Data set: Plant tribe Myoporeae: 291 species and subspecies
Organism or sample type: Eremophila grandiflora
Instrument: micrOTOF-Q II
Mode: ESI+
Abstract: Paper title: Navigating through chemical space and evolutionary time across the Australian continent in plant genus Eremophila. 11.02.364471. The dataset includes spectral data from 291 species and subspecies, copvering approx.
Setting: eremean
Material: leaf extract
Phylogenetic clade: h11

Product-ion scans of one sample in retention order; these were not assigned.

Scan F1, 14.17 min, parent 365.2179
{107.086, 46%};{109.101, 23%};{119.085, 23%};{121.099, 41%};{123.116, 40%};{133.101, 100%};{147.117, 34%};{151.111, 54%};{161.131, 23%};{165.091, 19%};{173.130, 23%};{175.149, 20%};{211.147, 22%};{253.195, 20%};{281.186, 23%};{289.214, 42%};{299.204, 52%};{317.210, 30%}

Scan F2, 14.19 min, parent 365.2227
{95.087, 18%};{107.085, 40%};{109.100, 17%};{121.101, 31%};{123.116, 37%};{133.100, 100%};{135.114, 21%};{147.116, 28%};{151.111, 48%};{175.147, 21%};{193.122, 15%};{253.195, 20%};{271.203, 18%};{281.183, 17%};{289.214, 22%};{299.200, 49%};{317.211, 26%};{335.222, 15%}

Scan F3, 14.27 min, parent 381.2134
{81.068, 21%};{91.053, 7%};{93.073, 16%};{95.046, 7%};{95.084, 22%};{109.102, 13%};{111.079, 8%};{119.085, 8%};{121.063, 10%};{121.101, 12%};{123.079, 8%};{137.130, 17%};{139.075, 15%};{147.115, 22%};{159.118, 9%};{161.127, 7%};{165.126, 13%};{167.069, 100%}

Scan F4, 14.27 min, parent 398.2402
{81.068, 22%};{93.069, 16%};{95.084, 8%};{109.106, 8%};{121.060, 7%};{121.099, 12%};{123.081, 7%};{127.110, 9%};{137.131, 31%};{139.079, 11%};{147.119, 17%};{149.058, 8%};{165.127, 37%};{167.071, 100%};{183.135, 8%};{185.081, 9%};{303.193, 8%};{332.184, 9%}

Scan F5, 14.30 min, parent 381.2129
{79.053, 5%};{81.070, 14%};{93.070, 24%};{95.085, 15%};{107.086, 6%};{111.079, 8%};{121.062, 12%};{121.100, 13%};{123.080, 7%};{123.115, 8%};{137.131, 19%};{139.078, 8%};{147.117, 14%};{151.077, 8%};{165.128, 21%};{167.070, 100%};{168.073, 10%};{285.182, 5%}

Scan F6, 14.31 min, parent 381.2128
{73.063, 5%};{81.069, 16%};{93.070, 20%};{95.085, 13%};{105.068, 12%};{107.086, 9%};{111.081, 14%};{121.065, 10%};{121.099, 17%};{123.079, 10%};{137.131, 31%};{139.075, 19%};{147.117, 23%};{165.128, 24%};{167.071, 100%};{168.074, 10%};{185.080, 7%};{285.182, 9%}

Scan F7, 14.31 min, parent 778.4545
{347.217, 5%};{349.195, 7%};{363.253, 5%};{367.199, 4%};{381.227, 100%};{382.227, 25%};{398.253, 18%};{399.248, 7%}

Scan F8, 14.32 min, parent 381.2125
{81.069, 18%};{93.069, 29%};{95.086, 12%};{105.070, 12%};{107.085, 6%};{111.079, 14%};{121.066, 10%};{121.101, 14%};{123.078, 7%};{123.113, 7%};{137.133, 26%};{139.076, 12%};{147.119, 24%};{151.074, 8%};{165.127, 27%};{167.070, 100%};{168.075, 11%};{313.178, 8%}

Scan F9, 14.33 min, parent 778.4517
{345.205, 5%};{347.222, 6%};{349.199, 5%};{365.236, 4%};{381.227, 100%};{382.228, 22%};{398.254, 17%}

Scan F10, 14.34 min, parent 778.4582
{165.126, 6%};{347.224, 6%};{349.208, 5%};{363.214, 7%};{363.261, 4%};{367.208, 4%};{381.224, 100%};{382.233, 15%};{383.228, 4%};{398.247, 11%}

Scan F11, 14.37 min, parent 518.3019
{86.096, 7%};{104.107, 81%};{105.110, 7%};{149.103, 6%};{184.073, 100%};{185.072, 8%};{192.070, 8%};{227.138, 6%};{251.222, 7%};{259.150, 8%};{331.137, 6%};{335.261, 8%};{469.274, 6%};{500.312, 6%}

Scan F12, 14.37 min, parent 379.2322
{67.053, 11%};{71.049, 9%};{81.071, 25%};{93.071, 24%};{95.085, 24%};{111.079, 12%};{121.068, 11%};{121.101, 19%};{123.077, 11%};{137.130, 19%};{145.098, 9%};{147.116, 18%};{149.058, 9%};{151.073, 11%};{165.128, 17%};{167.071, 100%};{285.181, 9%};{313.175, 11%}

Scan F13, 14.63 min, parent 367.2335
{93.070, 22%};{95.086, 23%};{105.070, 24%};{107.085, 26%};{109.100, 32%};{119.086, 37%};{121.100, 30%};{133.101, 50%};{147.116, 60%};{161.134, 25%};{173.132, 27%};{175.147, 100%};{197.133, 43%};{211.147, 57%};{253.193, 45%};{271.208, 32%};{289.216, 28%};{299.202, 46%}

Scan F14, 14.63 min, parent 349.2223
{93.071, 23%};{95.085, 21%};{105.068, 42%};{107.085, 22%};{109.101, 19%};{119.084, 57%};{121.101, 27%};{131.084, 22%};{133.101, 51%};{135.115, 24%};{145.104, 16%};{147.119, 47%};{161.134, 26%};{173.129, 19%};{175.148, 100%};{197.133, 28%};{211.151, 20%};{299.199, 24%}

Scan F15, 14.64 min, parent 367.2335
{93.070, 24%};{95.086, 26%};{105.069, 32%};{107.085, 30%};{109.100, 25%};{119.086, 42%};{121.101, 27%};{133.101, 55%};{135.117, 28%};{147.117, 54%};{161.132, 34%};{173.132, 28%};{175.148, 100%};{197.131, 33%};{211.148, 52%};{253.194, 42%};{271.204, 29%};{299.198, 45%}

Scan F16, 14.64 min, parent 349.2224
{81.069, 25%};{93.070, 18%};{95.085, 24%};{105.070, 26%};{107.085, 30%};{119.085, 40%};{121.101, 21%};{131.084, 18%};{133.102, 39%};{145.100, 17%};{147.116, 35%};{161.131, 23%};{173.132, 15%};{175.147, 100%};{197.130, 16%};{211.148, 22%};{253.193, 16%};{299.199, 18%}

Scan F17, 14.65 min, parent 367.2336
{81.070, 23%};{95.085, 24%};{105.070, 28%};{107.086, 29%};{119.085, 43%};{121.101, 27%};{133.101, 60%};{135.117, 23%};{147.116, 55%};{161.133, 31%};{173.132, 25%};{175.148, 100%};{197.133, 37%};{211.146, 51%};{253.195, 40%};{271.204, 28%};{289.216, 24%};{299.200, 56%}

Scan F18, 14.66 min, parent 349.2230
{93.069, 20%};{95.085, 24%};{105.070, 32%};{107.084, 31%};{109.100, 18%};{119.085, 49%};{121.101, 28%};{133.101, 56%};{135.115, 24%};{147.116, 45%};{161.132, 25%};{173.133, 19%};{175.147, 100%};{197.132, 22%};{211.148, 24%};{253.193, 19%};{271.201, 18%};{299.203, 19%}

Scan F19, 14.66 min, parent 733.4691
{299.202, 7%};{313.213, 5%};{317.210, 12%};{331.226, 28%};{332.228, 7%};{349.236, 100%};{350.240, 20%};{367.246, 58%};{368.250, 12%}

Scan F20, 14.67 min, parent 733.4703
{299.201, 7%};{313.215, 6%};{317.210, 12%};{331.226, 31%};{332.231, 6%};{349.236, 100%};{350.240, 21%};{367.247, 56%};{368.249, 13%}

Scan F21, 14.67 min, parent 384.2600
{109.101, 22%};{119.084, 28%};{121.099, 22%};{133.101, 35%};{147.117, 44%};{161.133, 27%};{175.147, 98%};{197.132, 36%};{211.148, 44%};{229.158, 30%};{253.193, 62%};{271.204, 47%};{289.216, 38%};{299.199, 100%};{300.203, 22%};{317.209, 57%};{331.226, 29%};{349.235, 58%}

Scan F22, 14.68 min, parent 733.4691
{271.204, 5%};{299.201, 7%};{313.214, 6%};{317.210, 12%};{331.226, 30%};{332.230, 6%};{349.236, 100%};{350.240, 23%};{367.247, 61%};{368.250, 13%}

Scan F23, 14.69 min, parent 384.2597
{107.085, 24%};{119.085, 26%};{121.100, 26%};{133.101, 44%};{147.117, 46%};{161.131, 26%};{175.147, 100%};{197.133, 29%};{211.148, 49%};{229.157, 41%};{253.193, 54%};{271.207, 46%};{289.213, 40%};{299.198, 96%};{300.200, 24%};{317.212, 50%};{331.225, 50%};{349.235, 69%}

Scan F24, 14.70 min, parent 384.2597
{119.087, 30%};{133.100, 29%};{135.115, 22%};{147.117, 39%};{161.131, 21%};{175.147, 86%};{197.131, 33%};{211.147, 45%};{229.159, 30%};{253.194, 54%};{271.205, 51%};{281.190, 22%};{289.217, 25%};{299.199, 100%};{300.202, 29%};{317.209, 53%};{331.228, 36%};{349.234, 58%}

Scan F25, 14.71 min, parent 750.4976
{331.225, 6%};{349.236, 41%};{350.241, 8%};{367.246, 100%};{368.250, 20%}

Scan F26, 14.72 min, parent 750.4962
{331.227, 6%};{349.235, 39%};{350.237, 9%};{367.247, 100%};{368.251, 20%};{384.272, 5%}

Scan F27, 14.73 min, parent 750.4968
{331.225, 7%};{349.237, 42%};{350.240, 8%};{367.247, 100%};{368.250, 21%};{384.274, 5%}

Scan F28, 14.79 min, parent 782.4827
{329.214, 8%};{347.221, 94%};{348.222, 19%};{363.317, 9%};{365.234, 57%};{366.234, 10%};{383.238, 22%};{383.306, 9%};{711.454, 23%};{712.453, 12%};{714.476, 8%};{729.447, 100%};{730.464, 65%};{731.469, 17%};{747.460, 34%};{747.626, 9%};{748.435, 8%};{748.504, 17%}

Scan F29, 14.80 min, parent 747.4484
{331.226, 5%};{347.218, 12%};{349.234, 40%};{365.229, 4%};{367.246, 100%};{384.269, 5%}

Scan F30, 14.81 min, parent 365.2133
{95.085, 27%};{105.070, 28%};{107.087, 28%};{119.086, 43%};{121.101, 28%};{133.101, 62%};{135.117, 23%};{145.101, 24%};{147.117, 55%};{161.133, 29%};{173.132, 22%};{175.148, 100%};{197.131, 40%};{211.149, 52%};{253.194, 43%};{271.205, 30%};{289.215, 28%};{299.201, 58%}

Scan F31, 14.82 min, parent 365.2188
{95.085, 24%};{105.070, 21%};{107.085, 30%};{109.101, 21%};{119.085, 42%};{121.101, 31%};{133.101, 55%};{135.117, 20%};{147.116, 59%};{161.131, 34%};{173.132, 21%};{175.147, 100%};{197.133, 36%};{211.147, 48%};{253.193, 41%};{271.205, 30%};{289.214, 26%};{299.200, 51%}

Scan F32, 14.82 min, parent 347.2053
{81.070, 21%};{91.055, 18%};{93.070, 18%};{95.086, 18%};{105.070, 27%};{107.086, 28%};{109.101, 23%};{119.085, 48%};{121.102, 26%};{133.102, 45%};{147.115, 40%};{161.132, 21%};{173.132, 21%};{175.148, 100%};{197.134, 23%};{211.149, 21%};{253.193, 19%};{299.201, 18%}

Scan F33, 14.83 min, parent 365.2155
{93.071, 24%};{107.086, 30%};{109.101, 25%};{119.085, 45%};{121.101, 32%};{133.101, 51%};{135.118, 22%};{145.101, 22%};{147.116, 61%};{161.133, 35%};{173.130, 26%};{175.148, 100%};{197.131, 31%};{211.146, 49%};{253.196, 43%};{271.204, 33%};{289.216, 29%};{299.201, 50%}

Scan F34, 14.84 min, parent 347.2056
{81.068, 26%};{93.070, 31%};{95.086, 27%};{105.069, 33%};{107.085, 32%};{119.084, 57%};{121.101, 35%};{131.088, 22%};{133.101, 53%};{135.116, 34%};{147.117, 37%};{159.112, 25%};{161.135, 35%};{173.134, 29%};{175.147, 100%};{211.147, 27%};{253.192, 22%};{299.197, 29%}

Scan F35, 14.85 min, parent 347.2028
{93.069, 15%};{105.069, 21%};{107.085, 30%};{109.102, 13%};{119.085, 34%};{121.102, 34%};{133.101, 41%};{135.116, 23%};{145.103, 15%};{147.116, 37%};{161.131, 24%};{173.130, 24%};{175.149, 100%};{197.131, 27%};{211.149, 18%};{253.200, 15%};{271.202, 16%};{299.200, 13%}

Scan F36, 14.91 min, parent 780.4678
{315.183, 7%};{333.187, 8%};{333.260, 8%};{345.203, 10%};{347.221, 100%};{348.229, 16%};{348.270, 8%};{363.216, 45%};{365.228, 57%};{365.276, 17%};{366.235, 8%};{381.228, 19%};{383.242, 12%};{727.434, 14%};{729.454, 20%};{745.452, 36%};{746.484, 11%};{747.447, 35%}

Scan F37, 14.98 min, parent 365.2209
{81.068, 35%};{105.068, 44%};{107.085, 55%};{109.103, 42%};{119.086, 62%};{121.101, 44%};{131.086, 31%};{133.100, 71%};{135.116, 33%};{147.117, 53%};{161.130, 48%};{173.135, 28%};{175.149, 100%};{197.132, 39%};{211.147, 29%};{253.195, 35%};{271.203, 32%};{299.201, 49%}

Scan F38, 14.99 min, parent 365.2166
{81.069, 34%};{93.073, 29%};{95.085, 27%};{105.071, 24%};{107.084, 50%};{109.099, 30%};{119.084, 58%};{131.088, 30%};{133.101, 49%};{145.102, 38%};{147.118, 69%};{161.131, 42%};{175.149, 100%};{197.129, 50%};{211.145, 30%};{253.197, 39%};{271.204, 42%};{299.199, 59%}

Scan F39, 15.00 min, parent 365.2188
{81.069, 24%};{93.068, 42%};{95.085, 26%};{107.086, 24%};{119.085, 38%};{121.100, 42%};{123.115, 26%};{133.100, 89%};{135.116, 41%};{145.100, 35%};{147.116, 60%};{161.132, 38%};{175.146, 100%};{197.131, 25%};{211.148, 53%};{253.189, 36%};{289.212, 30%};{299.196, 47%}

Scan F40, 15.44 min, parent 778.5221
{183.137, 4%};{331.216, 4%};{345.212, 4%};{347.220, 12%};{347.289, 5%};{363.250, 44%};{364.227, 9%};{364.267, 8%};{365.230, 10%};{381.258, 100%};{382.264, 27%};{383.274, 7%};{398.289, 13%};{399.286, 4%}

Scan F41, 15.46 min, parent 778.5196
{315.192, 6%};{331.181, 5%};{333.204, 7%};{345.194, 8%};{346.218, 6%};{347.220, 21%};{349.215, 4%};{363.247, 50%};{364.257, 14%};{364.314, 6%};{365.245, 7%};{379.205, 5%};{381.260, 100%};{382.263, 23%};{383.239, 6%};{398.288, 9%};{399.287, 6%};{612.373, 5%}

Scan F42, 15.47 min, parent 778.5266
{183.132, 7%};{345.210, 6%};{347.226, 10%};{347.293, 6%};{363.254, 41%};{364.233, 12%};{365.224, 11%};{367.229, 4%};{381.263, 100%};{382.260, 26%};{383.261, 6%};{398.285, 19%};{399.329, 8%};{583.435, 5%};{627.870, 5%};{745.454, 7%};{745.578, 5%};{747.488, 6%}

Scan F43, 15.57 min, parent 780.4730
{315.195, 14%};{333.212, 12%};{345.208, 20%};{347.219, 55%};{348.221, 14%};{363.213, 53%};{364.217, 11%};{365.242, 40%};{381.226, 77%};{382.230, 15%};{383.239, 20%};{727.428, 41%};{728.413, 21%};{745.445, 100%};{746.458, 73%};{763.451, 29%};{764.476, 13%};{780.471, 14%}

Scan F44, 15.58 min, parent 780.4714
{315.194, 11%};{345.208, 12%};{347.221, 57%};{348.219, 21%};{363.218, 24%};{364.225, 12%};{365.227, 31%};{366.231, 20%};{381.229, 52%};{382.237, 16%};{383.231, 10%};{727.435, 23%};{728.452, 16%};{745.451, 100%};{746.462, 32%};{747.456, 10%};{763.468, 15%};{764.475, 13%}

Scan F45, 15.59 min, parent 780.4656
{315.197, 12%};{333.195, 13%};{347.218, 73%};{348.217, 17%};{363.215, 51%};{364.233, 17%};{365.229, 47%};{366.228, 17%};{381.229, 55%};{382.243, 14%};{383.237, 29%};{727.422, 28%};{728.431, 23%};{745.440, 100%};{746.450, 55%};{747.475, 16%};{763.450, 25%};{764.482, 11%}

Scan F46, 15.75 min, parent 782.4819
{289.159, 7%};{315.194, 7%};{329.212, 10%};{333.199, 18%};{347.222, 76%};{348.223, 13%};{365.232, 35%};{366.238, 8%};{381.245, 7%};{383.238, 30%};{729.444, 30%};{730.465, 11%};{731.466, 8%};{745.441, 9%};{747.457, 100%};{748.461, 38%};{748.540, 24%};{749.463, 13%}

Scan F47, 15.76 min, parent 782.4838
{289.178, 9%};{315.197, 8%};{333.216, 7%};{347.220, 53%};{348.228, 18%};{349.217, 7%};{363.210, 7%};{365.236, 26%};{366.240, 8%};{366.291, 8%};{383.241, 23%};{384.255, 11%};{729.452, 20%};{730.462, 9%};{747.467, 100%};{748.465, 55%};{748.606, 10%};{749.461, 11%}

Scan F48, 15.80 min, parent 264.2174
{60.044, 11%};{69.068, 4%};{79.051, 6%};{81.070, 38%};{93.072, 18%};{95.086, 15%};{105.067, 4%};{107.086, 19%};{109.101, 7%};{121.101, 100%};{122.106, 7%};{123.118, 7%};{135.114, 8%};{149.132, 29%};{150.134, 4%};{205.194, 14%};{206.198, 4%}

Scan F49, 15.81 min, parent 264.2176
{60.044, 10%};{69.069, 4%};{81.069, 30%};{93.070, 18%};{95.086, 14%};{107.085, 12%};{109.100, 7%};{121.100, 100%};{122.104, 11%};{123.117, 4%};{135.117, 5%};{149.132, 21%};{205.194, 8%}

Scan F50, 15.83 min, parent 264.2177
{60.045, 8%};{81.069, 29%};{93.069, 17%};{95.085, 12%};{107.085, 12%};{109.101, 10%};{121.101, 100%};{122.104, 8%};{123.115, 5%};{135.117, 8%};{149.132, 25%};{150.135, 4%};{205.195, 12%}

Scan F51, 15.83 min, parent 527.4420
{60.043, 9%};{81.069, 5%};{121.099, 15%};{149.133, 6%};{205.196, 100%};{206.195, 21%};{264.230, 55%};{265.235, 18%}

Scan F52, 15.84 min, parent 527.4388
{60.044, 11%};{121.101, 15%};{149.131, 8%};{205.194, 100%};{206.199, 19%};{264.230, 55%};{265.239, 10%}

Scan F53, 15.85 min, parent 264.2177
{60.044, 10%};{69.069, 5%};{81.069, 27%};{93.070, 15%};{95.086, 10%};{107.085, 13%};{109.101, 10%};{121.101, 100%};{122.104, 9%};{123.118, 6%};{135.116, 8%};{149.132, 27%};{205.195, 12%}

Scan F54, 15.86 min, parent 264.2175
{60.045, 10%};{69.069, 6%};{81.070, 29%};{93.070, 19%};{95.085, 12%};{107.086, 11%};{109.100, 11%};{121.101, 100%};{122.104, 8%};{123.115, 6%};{135.117, 9%};{149.132, 26%};{205.195, 10%}

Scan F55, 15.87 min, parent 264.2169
{60.044, 9%};{69.070, 5%};{81.069, 30%};{93.069, 17%};{95.085, 12%};{107.085, 12%};{109.101, 8%};{121.101, 100%};{122.104, 10%};{123.115, 4%};{135.116, 8%};{149.133, 22%};{205.195, 10%}

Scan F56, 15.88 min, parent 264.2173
{60.044, 13%};{69.070, 5%};{81.069, 27%};{93.069, 18%};{95.086, 11%};{107.085, 11%};{109.101, 9%};{121.101, 100%};{122.105, 8%};{123.115, 6%};{135.117, 9%};{149.132, 23%};{205.194, 12%}

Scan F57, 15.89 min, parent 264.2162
{60.045, 9%};{69.070, 4%};{81.069, 28%};{93.069, 17%};{95.085, 10%};{107.084, 13%};{109.101, 9%};{121.101, 100%};{122.104, 9%};{123.116, 5%};{135.116, 9%};{149.131, 26%};{205.195, 8%}

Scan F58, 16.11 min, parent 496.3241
{104.107, 84%};{184.074, 100%};{185.076, 7%};{185.116, 10%};{313.273, 5%};{313.321, 6%};{478.337, 9%}

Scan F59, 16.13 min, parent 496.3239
{86.096, 6%};{104.107, 81%};{105.116, 4%};{171.106, 6%};{184.074, 100%};{185.080, 5%};{311.056, 5%};{319.232, 4%};{358.085, 4%};{478.329, 5%}

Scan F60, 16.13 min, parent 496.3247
{86.097, 8%};{104.107, 93%};{105.110, 8%};{138.073, 4%};{184.073, 100%};{185.073, 6%};{258.103, 5%};{313.267, 9%};{478.336, 9%}

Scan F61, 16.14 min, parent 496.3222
{86.099, 8%};{104.108, 76%};{125.002, 6%};{184.072, 100%};{184.173, 4%};{185.087, 6%};{227.134, 4%};{258.111, 5%};{419.306, 5%};{478.326, 9%};{496.329, 55%}

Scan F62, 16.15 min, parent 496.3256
{86.095, 6%};{104.106, 71%};{105.110, 10%};{146.091, 4%};{184.073, 100%};{185.076, 10%};{314.296, 5%};{478.335, 7%}

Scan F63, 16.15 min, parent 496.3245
{86.095, 7%};{104.107, 60%};{105.108, 12%};{184.071, 100%};{185.075, 8%};{258.109, 4%};{453.267, 4%};{478.326, 5%};{479.348, 4%};{496.331, 38%}

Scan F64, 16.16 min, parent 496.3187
{86.098, 7%};{104.107, 66%};{105.110, 8%};{184.072, 100%};{185.079, 8%};{258.103, 4%};{478.345, 7%}

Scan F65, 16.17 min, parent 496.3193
{86.095, 11%};{104.106, 100%};{105.112, 5%};{184.074, 93%};{185.075, 5%};{258.105, 6%};{271.260, 4%};{478.336, 5%}

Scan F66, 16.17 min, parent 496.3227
{86.094, 6%};{104.107, 77%};{184.074, 100%};{185.077, 7%};{258.106, 5%};{313.279, 4%};{478.331, 8%}

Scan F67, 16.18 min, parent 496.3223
{86.095, 4%};{104.106, 69%};{105.107, 9%};{184.073, 100%};{185.071, 6%};{258.109, 8%};{478.317, 7%}

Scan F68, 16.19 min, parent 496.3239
{86.097, 6%};{104.106, 77%};{105.109, 10%};{184.074, 100%};{185.075, 8%};{258.108, 7%};{478.326, 9%}

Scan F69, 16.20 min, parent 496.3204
{86.097, 5%};{104.107, 78%};{105.113, 5%};{184.072, 100%};{185.075, 6%};{478.320, 7%};{478.389, 5%}

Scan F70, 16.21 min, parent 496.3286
{86.092, 10%};{104.107, 55%};{184.072, 100%};{185.075, 6%};{258.110, 4%};{478.323, 6%};{496.334, 45%}

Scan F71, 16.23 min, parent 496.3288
{86.098, 7%};{104.107, 71%};{184.073, 100%};{313.273, 4%};{478.326, 9%}

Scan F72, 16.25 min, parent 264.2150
{60.043, 18%};{69.068, 9%};{81.069, 19%};{93.075, 7%};{94.073, 6%};{95.084, 11%};{105.070, 10%};{107.086, 9%};{119.085, 6%};{121.101, 100%};{122.102, 13%};{123.116, 11%};{133.102, 6%};{135.114, 11%};{149.130, 35%};{150.130, 8%};{171.115, 10%};{205.198, 12%}

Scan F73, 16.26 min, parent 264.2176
{60.043, 9%};{81.070, 36%};{93.070, 23%};{95.090, 18%};{107.083, 9%};{109.103, 20%};{121.101, 100%};{122.103, 8%};{123.115, 9%};{135.088, 6%};{135.117, 7%};{147.074, 7%};{149.132, 36%};{150.131, 5%};{171.112, 5%};{191.161, 5%};{205.195, 11%};{206.197, 7%}

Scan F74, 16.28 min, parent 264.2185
{60.045, 5%};{69.067, 5%};{77.038, 5%};{79.053, 5%};{81.069, 34%};{93.070, 13%};{95.085, 15%};{107.086, 11%};{109.101, 10%};{121.101, 100%};{122.103, 12%};{135.114, 8%};{149.134, 20%};{205.198, 11%}
